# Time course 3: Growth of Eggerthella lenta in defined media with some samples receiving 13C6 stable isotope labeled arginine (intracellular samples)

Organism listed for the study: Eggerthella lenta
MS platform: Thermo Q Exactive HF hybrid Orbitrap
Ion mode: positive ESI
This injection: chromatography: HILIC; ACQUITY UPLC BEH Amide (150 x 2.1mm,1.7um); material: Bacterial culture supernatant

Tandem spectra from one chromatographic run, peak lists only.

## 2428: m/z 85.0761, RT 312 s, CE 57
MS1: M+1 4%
Mass	68.0496	85.0761
I	126	999

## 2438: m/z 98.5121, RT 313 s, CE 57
Mass	55.9346	56.9425	57.9351	57.9429	70.0652	72.9372	73.9376	90.9478
I	315	999	30	28	25	997	29	466

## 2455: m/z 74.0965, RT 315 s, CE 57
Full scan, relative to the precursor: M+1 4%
Mass	74.0966
I	999

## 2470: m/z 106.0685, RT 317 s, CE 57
Mass	58.9979	60.0445	61.0109	64.9274	89.0421	106.0654
I	21	55	46	999	92	30

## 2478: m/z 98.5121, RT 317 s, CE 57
Mass	55.9347	56.9425	57.9351	57.9431	70.0653	72.9372	73.9378	90.9478
I	306	898	33	21	22	999	28	520

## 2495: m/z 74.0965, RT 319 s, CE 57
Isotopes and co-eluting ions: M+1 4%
Mass	74.0965
I	999

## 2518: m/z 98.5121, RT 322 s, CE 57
Mass	55.9346	56.9425	57.9349	57.9429	72.9372	73.9376	90.9478
I	364	898	44	21	999	35	477

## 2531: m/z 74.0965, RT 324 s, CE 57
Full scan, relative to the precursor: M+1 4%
Mass	74.0965
I	999

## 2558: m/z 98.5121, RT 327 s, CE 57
Mass	55.9347	56.9425	57.9349	57.9429	70.0653	72.9372	73.9378	90.9478
I	381	990	29	22	24	999	30	581

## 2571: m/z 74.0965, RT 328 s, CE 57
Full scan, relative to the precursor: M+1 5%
Mass	74.0965
I	999

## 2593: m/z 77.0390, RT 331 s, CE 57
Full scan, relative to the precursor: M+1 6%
Mass	50.0155	51.0233	53.0025	53.0389	77.0387
I	273	999	36	283	380

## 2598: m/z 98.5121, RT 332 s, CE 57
Mass	55.9347	56.9425	57.9349	70.0650	72.9372	73.9374	90.9478
I	351	828	36	31	999	27	685

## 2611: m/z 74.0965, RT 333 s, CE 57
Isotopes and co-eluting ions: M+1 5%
Mass	74.0965
I	999

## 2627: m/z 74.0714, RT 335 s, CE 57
Mass	57.0450	74.0716
I	999	275

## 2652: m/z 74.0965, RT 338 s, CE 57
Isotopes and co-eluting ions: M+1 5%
Mass	57.0451	74.0965
I	42	999

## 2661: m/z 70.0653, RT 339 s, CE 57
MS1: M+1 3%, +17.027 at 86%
Mass	68.0497	70.0653
I	20	999

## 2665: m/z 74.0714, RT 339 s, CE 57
Mass	57.0450	74.0717
I	999	378

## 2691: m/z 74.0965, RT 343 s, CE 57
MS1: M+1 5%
Mass	74.0965
I	999

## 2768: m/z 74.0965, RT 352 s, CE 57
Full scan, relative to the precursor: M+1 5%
Mass	56.0497	74.0965
I	9	999

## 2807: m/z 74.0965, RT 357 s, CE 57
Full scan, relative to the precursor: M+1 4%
Mass	74.0965
I	999

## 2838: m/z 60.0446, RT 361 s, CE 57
Mass	52.4887	60.0447
I	11	999

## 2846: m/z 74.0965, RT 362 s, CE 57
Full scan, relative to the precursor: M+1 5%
Mass	74.0603	74.0965
I	6	999

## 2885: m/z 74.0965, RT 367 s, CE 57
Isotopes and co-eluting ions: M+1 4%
Mass	74.0965
I	999

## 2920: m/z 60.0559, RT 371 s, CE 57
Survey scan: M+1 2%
Mass	60.0559
I	999

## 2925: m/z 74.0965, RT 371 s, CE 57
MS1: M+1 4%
Mass	74.0965
I	999

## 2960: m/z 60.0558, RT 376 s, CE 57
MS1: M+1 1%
Mass	60.0559
I	999

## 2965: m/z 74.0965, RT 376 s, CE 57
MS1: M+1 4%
Mass	74.0602	74.0966
I	6	999

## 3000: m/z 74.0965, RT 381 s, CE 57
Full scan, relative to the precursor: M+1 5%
Mass	74.0602	74.0965
I	6	999

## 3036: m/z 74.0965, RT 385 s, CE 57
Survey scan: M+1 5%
Mass	74.0965
I	999

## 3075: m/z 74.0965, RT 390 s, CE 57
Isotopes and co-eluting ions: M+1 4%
Mass	74.0965
I	999

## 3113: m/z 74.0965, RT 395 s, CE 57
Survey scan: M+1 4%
Mass	74.0965
I	999

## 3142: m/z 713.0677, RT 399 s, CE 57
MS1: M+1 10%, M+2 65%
Mass	88.0639	177.0443	179.0410	283.0509	285.0474	287.0435	336.0551	338.0502	340.0478	342.0469
I	149	311	285	334	999	512	110	539	374	131

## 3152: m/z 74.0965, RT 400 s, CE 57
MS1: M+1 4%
Mass	74.0965
I	999

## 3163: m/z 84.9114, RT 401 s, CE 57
Mass	56.0498	84.9113
I	5	999

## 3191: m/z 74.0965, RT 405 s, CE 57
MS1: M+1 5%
Mass	74.0965
I	999

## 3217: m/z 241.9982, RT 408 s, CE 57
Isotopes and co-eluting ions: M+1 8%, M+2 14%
Mass	104.9001	132.0319	161.8459	210.0423	216.0598	241.9981
I	7	7	7	7	6	999

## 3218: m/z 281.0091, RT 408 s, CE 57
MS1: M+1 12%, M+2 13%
Mass	62.0226	112.8955	243.9466	257.3169	281.0091
I	7	27	7	7	999

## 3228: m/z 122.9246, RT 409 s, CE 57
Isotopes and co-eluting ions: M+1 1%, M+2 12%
Mass	52.0763
I	999

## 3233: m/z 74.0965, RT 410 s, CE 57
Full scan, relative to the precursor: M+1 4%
Mass	56.0496	74.0965
I	5	999

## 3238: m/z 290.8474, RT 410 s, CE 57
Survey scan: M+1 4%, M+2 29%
Mass	122.9247	206.8858
I	999	119

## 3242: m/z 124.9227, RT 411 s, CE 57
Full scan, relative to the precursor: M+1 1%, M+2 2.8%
Mass	72.9562	80.7743	96.8411	103.2490
I	896	999	857	856

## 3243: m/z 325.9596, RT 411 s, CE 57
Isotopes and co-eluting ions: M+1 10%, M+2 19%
Mass	241.9982
I	999

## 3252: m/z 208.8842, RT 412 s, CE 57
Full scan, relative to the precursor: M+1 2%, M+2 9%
Mass	70.0653	122.9246	124.9227	139.1233
I	29	516	999	40

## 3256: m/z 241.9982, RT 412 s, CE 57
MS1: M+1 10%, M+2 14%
Mass	57.0108	118.4219	154.6725	159.7810	187.2577	217.8764	241.9981
I	18	17	27	19	21	61	999

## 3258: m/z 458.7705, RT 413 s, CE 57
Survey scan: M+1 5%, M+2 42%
Mass	122.9247	206.8862	290.8470
I	942	999	116

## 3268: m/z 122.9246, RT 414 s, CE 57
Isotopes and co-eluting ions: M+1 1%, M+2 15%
Mass	52.0108
I	999

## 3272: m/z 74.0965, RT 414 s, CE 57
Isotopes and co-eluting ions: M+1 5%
Mass	74.0966
I	999

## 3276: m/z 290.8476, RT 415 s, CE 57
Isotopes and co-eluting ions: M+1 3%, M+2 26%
Mass	122.9247	206.8862
I	999	123

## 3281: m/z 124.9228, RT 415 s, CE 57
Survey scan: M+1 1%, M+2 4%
Mass	61.7658	74.4377	97.2907	99.6270	100.9699
I	939	878	999	890	904

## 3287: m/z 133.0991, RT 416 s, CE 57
Mass	86.0965	87.0998
I	251	999

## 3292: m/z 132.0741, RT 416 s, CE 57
Mass	86.0965
I	999

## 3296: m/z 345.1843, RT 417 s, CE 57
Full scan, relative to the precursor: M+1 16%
Mass	86.0965	132.1021
I	999	844

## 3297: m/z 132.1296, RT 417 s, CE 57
Mass	86.0965
I	999

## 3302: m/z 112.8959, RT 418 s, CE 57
Mass	70.0655	77.0595	85.0761	86.0769	112.8960
I	119	80	100	77	999

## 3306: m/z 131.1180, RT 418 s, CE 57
Mass	86.0965
I	999

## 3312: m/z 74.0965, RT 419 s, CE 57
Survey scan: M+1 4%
Mass	74.0965
I	999

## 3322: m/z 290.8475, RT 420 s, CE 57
Mass	122.9247	206.8860
I	999	131

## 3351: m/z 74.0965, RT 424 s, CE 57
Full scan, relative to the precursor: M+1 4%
Mass	74.0965
I	999

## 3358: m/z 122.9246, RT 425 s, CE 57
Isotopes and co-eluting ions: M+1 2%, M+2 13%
Mass	54.1170	59.3799	65.2988	65.7883	75.1031	86.7932	91.3825	93.2702	96.2585	105.0695
I	853	824	811	917	871	764	942	868	818	999

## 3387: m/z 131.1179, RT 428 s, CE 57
Mass	57.0576	69.0700	86.0965
I	21	169	999

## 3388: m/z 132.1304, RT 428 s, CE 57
Mass	57.0576	69.0700	86.0965
I	42	226	999

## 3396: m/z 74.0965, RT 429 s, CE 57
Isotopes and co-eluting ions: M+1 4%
Mass	74.0965
I	999

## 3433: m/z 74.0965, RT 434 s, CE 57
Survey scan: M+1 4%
Mass	74.0965
I	999

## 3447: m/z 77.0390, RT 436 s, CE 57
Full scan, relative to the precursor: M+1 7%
Mass	50.0155	51.0233	53.0024	53.0389	77.0387
I	273	999	22	218	350

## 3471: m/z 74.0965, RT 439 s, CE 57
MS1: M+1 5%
Mass	74.0600	74.0965
I	6	999

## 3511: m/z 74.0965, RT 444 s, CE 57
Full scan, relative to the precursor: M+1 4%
Mass	74.0966
I	999

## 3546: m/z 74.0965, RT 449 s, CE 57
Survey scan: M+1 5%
Mass	74.0966
I	999

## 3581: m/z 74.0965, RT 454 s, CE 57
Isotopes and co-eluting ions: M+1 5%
Mass	74.0602	74.0965
I	6	999

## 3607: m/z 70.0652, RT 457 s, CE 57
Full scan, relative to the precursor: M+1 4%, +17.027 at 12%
Mass	68.0496	70.0653
I	22	999

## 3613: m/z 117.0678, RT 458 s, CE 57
Mass	70.0653	71.0686
I	270	999

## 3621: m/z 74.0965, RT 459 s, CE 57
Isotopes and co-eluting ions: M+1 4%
Mass	74.0599	74.0965
I	7	999

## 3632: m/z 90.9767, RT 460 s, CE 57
Mass	50.6779	65.0387	67.4673	81.3120
I	437	999	388	387

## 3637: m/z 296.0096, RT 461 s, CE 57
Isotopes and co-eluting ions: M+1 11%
Mass	160.0347
I	999

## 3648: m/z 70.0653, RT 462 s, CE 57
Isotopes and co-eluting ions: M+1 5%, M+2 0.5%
Mass	68.0496	70.0653
I	20	999

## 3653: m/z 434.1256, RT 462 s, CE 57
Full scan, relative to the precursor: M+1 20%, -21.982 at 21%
Mass	160.0347	297.0800	434.1254
I	999	271	245

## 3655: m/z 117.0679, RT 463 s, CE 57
Mass	70.0653	71.0686	72.0809
I	280	999	40

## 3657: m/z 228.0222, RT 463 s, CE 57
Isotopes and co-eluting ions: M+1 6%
Mass	160.0347
I	999

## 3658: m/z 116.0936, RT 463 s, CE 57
Mass	70.0653
I	999

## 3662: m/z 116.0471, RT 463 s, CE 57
Mass	70.0653
I	999

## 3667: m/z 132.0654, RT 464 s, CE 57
Mass	69.0700	86.0966
I	65	999

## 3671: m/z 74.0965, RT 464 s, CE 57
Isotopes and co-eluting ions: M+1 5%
Mass	74.0603	74.0966
I	7	999

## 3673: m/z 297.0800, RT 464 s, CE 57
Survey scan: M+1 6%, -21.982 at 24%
Mass	160.0347	297.0798
I	999	44

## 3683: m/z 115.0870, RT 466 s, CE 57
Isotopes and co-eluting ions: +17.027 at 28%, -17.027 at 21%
Mass	70.0653
I	999

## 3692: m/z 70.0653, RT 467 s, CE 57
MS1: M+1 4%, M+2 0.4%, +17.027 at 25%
Mass	68.0496	70.0653
I	19	999

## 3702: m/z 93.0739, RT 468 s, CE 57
Mass	50.1213	52.7800	53.7684	61.5032	83.2377	83.4173
I	999	969	949	990	988	826

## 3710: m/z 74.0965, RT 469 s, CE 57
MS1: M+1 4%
Mass	56.0497	74.0965
I	6	999

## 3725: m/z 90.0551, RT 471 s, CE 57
Mass	72.0809	90.0549
I	999	491

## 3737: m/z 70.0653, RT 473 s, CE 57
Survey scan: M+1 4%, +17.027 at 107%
Mass	68.0497	70.0653
I	19	999

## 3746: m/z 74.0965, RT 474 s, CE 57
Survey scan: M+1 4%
Mass	74.0603	74.0965
I	7	999

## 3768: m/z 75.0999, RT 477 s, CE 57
Mass	58.0079	75.0998
I	7	999

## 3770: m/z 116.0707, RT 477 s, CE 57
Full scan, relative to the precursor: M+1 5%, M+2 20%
Mass	70.0653	116.0707
I	999	132

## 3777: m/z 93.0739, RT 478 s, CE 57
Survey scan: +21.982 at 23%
Mass	53.6021	86.4944	87.1130
I	781	856	999

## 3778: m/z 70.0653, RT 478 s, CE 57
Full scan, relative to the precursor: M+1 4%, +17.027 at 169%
Mass	68.0497	70.0653
I	22	999

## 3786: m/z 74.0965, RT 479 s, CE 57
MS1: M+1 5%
Mass	74.0965
I	999

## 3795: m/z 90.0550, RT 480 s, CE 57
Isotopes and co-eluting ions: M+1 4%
Mass	72.0808	90.0548
I	999	408

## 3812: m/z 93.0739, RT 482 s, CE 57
Mass	54.6602	61.4245	66.0620
I	999	939	934

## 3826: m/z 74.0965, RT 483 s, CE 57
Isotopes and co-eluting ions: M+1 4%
Mass	74.0965
I	999

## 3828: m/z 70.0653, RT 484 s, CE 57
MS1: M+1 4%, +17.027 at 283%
Mass	68.0495	70.0653
I	22	999

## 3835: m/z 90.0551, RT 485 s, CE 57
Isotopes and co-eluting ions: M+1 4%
Mass	72.0808	90.0551
I	999	571

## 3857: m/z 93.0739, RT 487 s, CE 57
Mass	50.5713	70.0667	71.3330	84.8942
I	994	898	873	999
